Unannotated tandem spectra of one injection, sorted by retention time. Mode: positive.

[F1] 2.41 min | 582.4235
strong (>40%)	524.371
medium (10-40%)	184.073,582.424
weak (<10%)	104.107,506.361

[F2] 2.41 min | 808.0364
strong (>40%)	546.351
medium (10-40%)	487.280,547.356,808.036
weak (<10%)	488.285

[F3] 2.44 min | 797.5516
strong (>40%)	524.373,546.357,547.355,797.543
medium (10-40%)	487.287,525.376
weak (<10%)	104.109,184.074,487.267,488.295,506.364,507.361,526.372,548.364

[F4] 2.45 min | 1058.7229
strong (>40%)	1047.730,1058.722
medium (10-40%)	524.372,1048.740
weak (<10%)	506.357,525.374,538.388,546.354,547.348

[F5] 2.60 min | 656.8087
strong (>40%)	637.306,639.314,640.314
medium (10-40%)	581.244,582.247,583.245,584.250,656.808
weak (<10%)	393.078,525.174,527.188,638.304,638.329,654.348

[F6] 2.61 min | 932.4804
strong (>40%)	637.305
medium (10-40%)	581.244,654.330
weak (<10%)	932.483

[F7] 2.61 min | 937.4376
strong (>40%)	659.287,937.438
medium (10-40%)	301.141

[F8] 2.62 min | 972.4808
strong (>40%)	637.306
medium (10-40%)	581.241,638.310,654.333,972.483
weak (<10%)	582.246,655.335

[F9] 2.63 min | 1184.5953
strong (>40%)	531.274,1184.604
medium (10-40%)	548.299
weak (<10%)	119.085,397.201,411.180,637.305

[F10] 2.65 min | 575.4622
strong (>40%)	557.456,575.470
medium (10-40%)	279.158,461.363
weak (<10%)	149.023,205.082,279.234,280.164,403.354,403.373,425.354,441.400,515.337,539.455

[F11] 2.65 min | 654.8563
strong (>40%)	638.310
medium (10-40%)	581.245,582.248,637.307
weak (<10%)	337.023,393.086,525.181,526.185

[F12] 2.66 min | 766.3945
strong (>40%)	130.098,766.401
medium (10-40%)	129.103
weak (<10%)	70.068,87.055,112.089,130.158,581.244,581.545,638.303,659.279,660.277,660.314,749.494

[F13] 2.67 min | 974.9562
strong (>40%)	637.306,659.289,974.958
medium (10-40%)	581.244,638.311,654.332,660.292
weak (<10%)	582.244,639.309,640.316,655.333,966.445,966.953

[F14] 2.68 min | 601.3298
strong (>40%)	601.327
medium (10-40%)	71.062,321.256,592.928
weak (<10%)	104.107,133.081,319.240,323.262,323.277,441.271,541.359,583.442,583.473,584.451

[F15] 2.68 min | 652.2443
strong (>40%)	635.292
weak (<10%)	579.222,581.237,637.317,645.318

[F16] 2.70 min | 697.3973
strong (>40%)	637.304
medium (10-40%)	581.242
weak (<10%)	525.180,638.307

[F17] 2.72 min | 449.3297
strong (>40%)	59.062,431.355
medium (10-40%)	403.357,413.334,432.349
weak (<10%)	107.081,368.340

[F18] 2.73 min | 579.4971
strong (>40%)	301.141
medium (10-40%)	561.485,579.493
weak (<10%)	525.469,543.473

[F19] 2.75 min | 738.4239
strong (>40%)	738.422
medium (10-40%)	102.128,637.312
weak (<10%)	60.085,101.108,102.094,525.197,581.231,581.260,618.472,678.318,678.397,678.441

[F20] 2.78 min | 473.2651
strong (>40%)	473.266
medium (10-40%)	59.063
weak (<10%)	301.140,315.226,353.249,368.973,413.211,413.250,413.279,413.307,413.334,415.272,429.384,456.310

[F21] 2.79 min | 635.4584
strong (>40%)	635.460
weak (<10%)	59.064,292.240,337.205,353.197,355.213,532.272,553.262,617.447,618.410,618.437

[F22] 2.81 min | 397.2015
strong (>40%)	119.084,397.202
medium (10-40%)	133.066,263.130
weak (<10%)	57.072,69.036,119.023,135.080,199.117,256.971,279.266,281.242,362.242,379.360

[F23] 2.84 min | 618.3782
strong (>40%)	618.376
medium (10-40%)	88.114
weak (<10%)	119.083,337.229,338.240,340.252,501.308,531.278

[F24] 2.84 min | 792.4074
strong (>40%)	792.408
medium (10-40%)	177.089,447.214,641.318,775.360,775.409
weak (<10%)	119.084,261.114,353.177,507.221,507.241,618.490,619.478,641.285

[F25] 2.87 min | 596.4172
strong (>40%)	561.487,596.421
medium (10-40%)	403.359,538.387,543.479,578.488,579.496
weak (<10%)	137.061,279.233,317.118,405.371,525.464,543.372,560.476

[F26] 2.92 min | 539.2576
strong (>40%)	539.256
medium (10-40%)	159.079,184.072,483.193
weak (<10%)	104.107,107.050,131.083,175.014,185.075,231.079,253.120,504.417,521.383,522.419

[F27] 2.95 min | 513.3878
strong (>40%)	513.389
medium (10-40%)	133.088,240.230,313.310,327.201,504.866
weak (<10%)	59.063,88.107,89.059,224.159,384.240,453.200,496.378,504.877

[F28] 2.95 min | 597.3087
strong (>40%)	597.308
medium (10-40%)	562.491
weak (<10%)	59.062,281.246,317.268,319.148,319.228,544.476,561.486,579.430,579.501,580.495,595.400,595.560

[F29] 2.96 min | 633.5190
strong (>40%)	633.517
medium (10-40%)	59.062
weak (<10%)	88.112,102.130,103.085,353.195,355.227,379.105,435.160,436.175,531.268,546.292,615.425,615.464

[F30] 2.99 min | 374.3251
strong (>40%)	265.251,339.291,357.301
medium (10-40%)	135.119,208.182,247.243
weak (<10%)	81.071,95.086,111.080,121.100,283.261,283.273,291.275,357.158

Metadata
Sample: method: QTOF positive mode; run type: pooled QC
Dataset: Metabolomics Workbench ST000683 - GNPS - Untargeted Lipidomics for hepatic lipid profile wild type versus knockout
